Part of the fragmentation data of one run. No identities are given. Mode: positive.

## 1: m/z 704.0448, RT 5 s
84.959,5%; 582.024,5%; 602.024,18%; 644.012,100%; 645.015,18%; 646.003,5%; 685.972,4%

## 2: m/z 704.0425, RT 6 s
602.026,14%; 644.011,100%; 645.011,24%; 685.977,5%

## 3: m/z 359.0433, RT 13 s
98.919,3%; 112.896,6%; 114.892,5%; 126.973,5%; 132.003,16%; 146.017,15%; 160.033,8%; 175.046,6%; 178.010,3%; 180.903,4%; 189.062,7%; 199.991,33%; 200.993,3%; 204.024,26%; 226.009,8%; 228.022,3%; 243.035,8%; 255.033,22%; 257.047,13%; 269.048,100%; 270.050,9%; 271.065,5%; 283.027,6%; 287.058,5%; 301.038,40%; 302.041,3%; 315.054,9%; 359.042,60%

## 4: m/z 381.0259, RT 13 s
80.948,58%; 82.945,33%; 96.921,8%; 98.918,8%; 112.894,8%; 126.975,10%; 135.006,18%; 138.905,21%; 140.902,9%; 146.019,9%; 160.032,9%; 162.051,19%; 164.929,37%; 191.042,15%; 196.866,15%; 198.861,13%; 199.991,72%; 200.990,8%; 203.053,100%; 204.055,9%; 206.894,8%; 207.015,18%; 255.031,53%; 269.049,24%; 323.023,50%; 335.022,10%; 337.037,30%; 381.027,52%

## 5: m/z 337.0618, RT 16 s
103.984,6%; 132.003,54%; 138.053,14%; 146.018,43%; 160.034,6%; 164.029,4%; 175.045,26%; 178.008,21%; 182.041,5%; 189.062,9%; 190.006,5%; 203.078,34%; 204.024,61%; 205.027,5%; 217.057,7%; 221.050,10%; 221.088,6%; 233.051,28%; 235.067,10%; 247.066,12%; 261.048,17%; 271.044,4%; 279.055,63%; 280.059,10%; 289.063,5%; 293.072,6%; 317.053,5%; 337.062,100%

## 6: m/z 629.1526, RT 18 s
160.062,4%; 204.024,4%; 247.063,2%; 279.057,2%; 293.096,3%; 315.081,13%; 331.047,6%; 337.062,100%; 338.065,12%

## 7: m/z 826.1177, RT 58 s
146.061,2%; 188.071,31%; 189.073,5%; 205.098,16%; 206.100,2%; 622.029,100%; 623.032,14%; 624.034,2%

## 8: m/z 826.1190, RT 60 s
146.061,2%; 188.070,31%; 189.074,4%; 205.096,11%; 206.102,2%; 622.028,100%; 623.032,14%

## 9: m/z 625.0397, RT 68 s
393.971,2%; 455.987,2%; 475.994,2%; 477.988,4%; 540.006,11%; 558.016,4%; 622.028,100%; 623.032,18%

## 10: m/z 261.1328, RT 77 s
84.045,23%; 84.958,6%; 86.095,7%; 114.057,4%; 130.049,7%; 142.051,4%; 178.927,5%; 261.131,100%

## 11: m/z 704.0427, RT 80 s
84.959,6%; 175.032,6%; 602.021,16%; 644.009,100%; 645.017,17%; 685.967,6%

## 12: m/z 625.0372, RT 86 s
393.972,2%; 475.993,2%; 477.989,5%; 540.006,11%; 558.017,4%; 622.029,100%; 623.032,17%

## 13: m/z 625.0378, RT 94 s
393.971,2%; 475.993,3%; 477.989,4%; 540.006,11%; 558.017,4%; 622.028,100%; 623.031,18%

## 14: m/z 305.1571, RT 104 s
174.021,14%; 175.030,5%; 192.032,11%; 210.045,10%; 236.025,8%; 305.156,100%

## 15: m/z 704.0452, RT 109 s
602.019,16%; 644.010,100%; 645.019,17%

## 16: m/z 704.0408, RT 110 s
80.948,5%; 582.013,5%; 602.022,18%; 603.023,6%; 644.010,100%; 645.007,10%; 685.974,8%

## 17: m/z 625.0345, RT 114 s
393.971,2%; 455.988,2%; 475.993,2%; 477.989,4%; 540.006,11%; 558.016,4%; 622.029,100%; 623.031,17%

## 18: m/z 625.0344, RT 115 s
393.971,2%; 455.988,2%; 475.993,3%; 477.989,4%; 540.006,11%; 558.017,3%; 622.029,100%; 623.032,19%

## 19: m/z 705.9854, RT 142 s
602.023,9%; 644.009,100%; 645.014,12%; 657.980,5%; 685.972,6%; 705.983,30%

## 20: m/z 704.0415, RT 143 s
602.022,18%; 622.028,5%; 644.010,100%; 645.015,12%; 685.978,9%

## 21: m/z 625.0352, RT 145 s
393.972,2%; 455.989,2%; 477.990,4%; 540.006,11%; 558.016,4%; 622.029,100%; 623.032,17%

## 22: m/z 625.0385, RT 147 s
393.971,2%; 475.994,3%; 477.990,4%; 540.006,12%; 558.017,3%; 622.029,100%; 623.031,18%

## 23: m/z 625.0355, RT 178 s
393.972,2%; 455.987,2%; 475.995,2%; 477.990,5%; 540.007,11%; 558.017,4%; 622.029,100%; 623.032,18%

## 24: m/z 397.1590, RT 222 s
115.960,1%; 361.182,8%; 362.184,1%; 397.160,100%

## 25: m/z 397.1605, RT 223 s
115.960,1%; 361.182,7%; 397.160,100%

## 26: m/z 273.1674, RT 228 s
114.068,5%; 192.943,5%; 271.150,11%; 273.167,100%

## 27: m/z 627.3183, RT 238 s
324.140,4%; 395.975,3%; 413.974,2%; 417.992,3%; 477.997,3%; 479.990,3%; 542.013,15%; 543.023,3%; 560.022,4%; 569.320,4%; 570.318,3%; 622.035,3%; 623.035,4%; 624.034,100%; 625.037,27%; 627.318,100%

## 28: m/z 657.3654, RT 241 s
291.028,2%; 657.368,100%

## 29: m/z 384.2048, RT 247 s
111.043,7%; 145.016,7%; 233.073,7%; 255.068,6%; 331.218,10%; 381.693,6%; 384.204,100%

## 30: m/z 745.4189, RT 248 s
745.419,100%

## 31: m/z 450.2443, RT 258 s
89.059,5%; 130.066,2%; 133.085,4%; 262.128,2%; 359.251,2%; 447.237,8%; 447.734,7%; 448.242,3%; 450.243,100%

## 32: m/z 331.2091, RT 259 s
132.083,1%; 148.039,1%; 182.097,1%; 184.074,1%; 186.089,1%; 191.084,1%; 198.077,1%; 210.089,3%; 211.086,1%; 212.098,2%; 213.064,2%; 213.106,2%; 227.085,3%; 227.118,12%; 237.104,2%; 238.084,2%; 239.080,2%; 240.089,7%; 241.096,5%; 242.103,2%; 253.097,1%; 255.113,45%; 256.115,5%; 268.083,1%; 283.106,3%; 301.115,3%; 329.192,5%; 331.209,100%

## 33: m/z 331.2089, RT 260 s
197.052,1%; 198.083,2%; 212.094,3%; 213.102,1%; 226.078,2%; 227.119,5%; 228.123,2%; 239.084,1%; 240.086,2%; 241.098,6%; 255.113,15%; 256.113,4%; 257.106,1%; 268.098,5%; 285.125,2%; 329.194,12%; 331.209,100%

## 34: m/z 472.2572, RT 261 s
89.059,3%; 142.940,3%; 469.248,3%; 472.257,100%

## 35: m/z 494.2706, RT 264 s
320.129,3%; 332.221,6%; 333.065,3%; 334.065,2%; 355.051,2%; 367.051,2%; 491.098,3%; 491.160,86%; 491.253,3%; 492.160,23%; 492.254,2%; 494.269,100%

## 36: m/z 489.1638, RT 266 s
133.089,3%; 271.151,3%; 385.050,4%; 453.180,5%; 454.191,4%; 455.177,3%; 487.259,3%; 489.161,100%

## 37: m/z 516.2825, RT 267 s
133.086,4%; 513.280,3%; 516.283,100%

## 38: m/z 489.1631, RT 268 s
364.067,4%; 417.208,4%; 453.184,11%; 454.188,4%; 489.163,100%

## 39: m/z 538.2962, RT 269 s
133.088,1%; 219.076,2%; 535.286,2%; 535.783,2%; 536.294,1%; 538.296,100%

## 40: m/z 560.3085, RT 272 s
107.086,3%; 166.091,3%; 199.027,4%; 387.211,5%; 405.013,3%; 557.317,3%; 557.806,4%; 560.308,100%

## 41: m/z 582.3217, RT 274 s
89.060,2%; 400.934,1%; 558.018,2%; 579.309,3%; 582.323,100%

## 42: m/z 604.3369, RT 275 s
133.090,2%; 144.078,1%; 177.113,2%; 299.139,2%; 601.322,4%; 601.825,2%; 604.333,100%

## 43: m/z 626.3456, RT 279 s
331.955,3%; 477.991,3%; 478.989,4%; 540.004,3%; 541.007,10%; 542.011,2%; 559.022,3%; 622.029,5%; 623.031,100%; 624.034,26%

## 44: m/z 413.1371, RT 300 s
133.100,3%; 142.938,100%; 144.938,3%; 159.120,3%; 171.118,3%; 183.119,4%; 197.132,5%; 211.147,3%; 213.163,12%; 253.196,12%; 254.200,7%; 255.205,3%; 271.207,4%

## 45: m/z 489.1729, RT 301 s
136.922,64%; 154.932,49%; 169.064,5%; 172.942,28%; 177.947,12%; 190.953,15%; 195.958,20%; 201.089,6%; 213.969,11%; 229.083,5%; 234.871,6%; 309.157,11%; 314.178,8%; 327.161,24%; 328.167,6%; 345.174,31%; 346.179,7%; 363.183,27%; 364.188,6%; 407.120,71%; 408.126,12%; 425.132,63%; 426.130,10%; 427.136,10%; 443.141,100%; 444.145,24%; 445.141,9%; 461.146,10%

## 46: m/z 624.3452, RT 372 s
255.211,14%; 256.214,3%; 273.222,3%; 393.971,3%; 449.254,3%; 455.987,2%; 475.994,2%; 477.989,5%; 540.007,11%; 558.017,4%; 622.029,100%

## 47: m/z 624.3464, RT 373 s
255.211,19%; 256.214,4%; 273.221,4%; 393.971,3%; 449.253,3%; 455.987,2%; 475.994,3%; 477.989,5%; 540.006,12%; 558.018,4%; 622.029,100%

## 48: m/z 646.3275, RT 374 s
179.068,4%; 199.021,3%; 451.284,12%; 452.286,5%; 469.293,100%; 470.297,32%; 471.304,5%; 511.308,3%; 644.010,3%; 646.330,13%

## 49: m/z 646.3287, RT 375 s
159.117,3%; 199.022,3%; 217.032,4%; 255.210,3%; 451.282,16%; 452.289,5%; 469.293,100%; 470.295,28%; 471.304,6%; 511.296,5%; 644.012,10%; 646.322,7%

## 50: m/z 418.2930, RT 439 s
141.089,12%; 146.982,64%; 147.990,5%; 164.993,4%; 184.981,4%; 203.042,10%; 221.055,44%; 285.107,7%; 321.144,100%; 322.153,7%; 359.212,5%; 418.298,5%

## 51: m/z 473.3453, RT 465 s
140.038,15%; 239.095,2%; 473.344,100%

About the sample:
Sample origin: Homo sapiens
Mass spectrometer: maXis
Preparation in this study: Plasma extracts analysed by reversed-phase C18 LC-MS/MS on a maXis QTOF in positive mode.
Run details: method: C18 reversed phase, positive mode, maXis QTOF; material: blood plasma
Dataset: ONR - Human-Plasma - QTOF
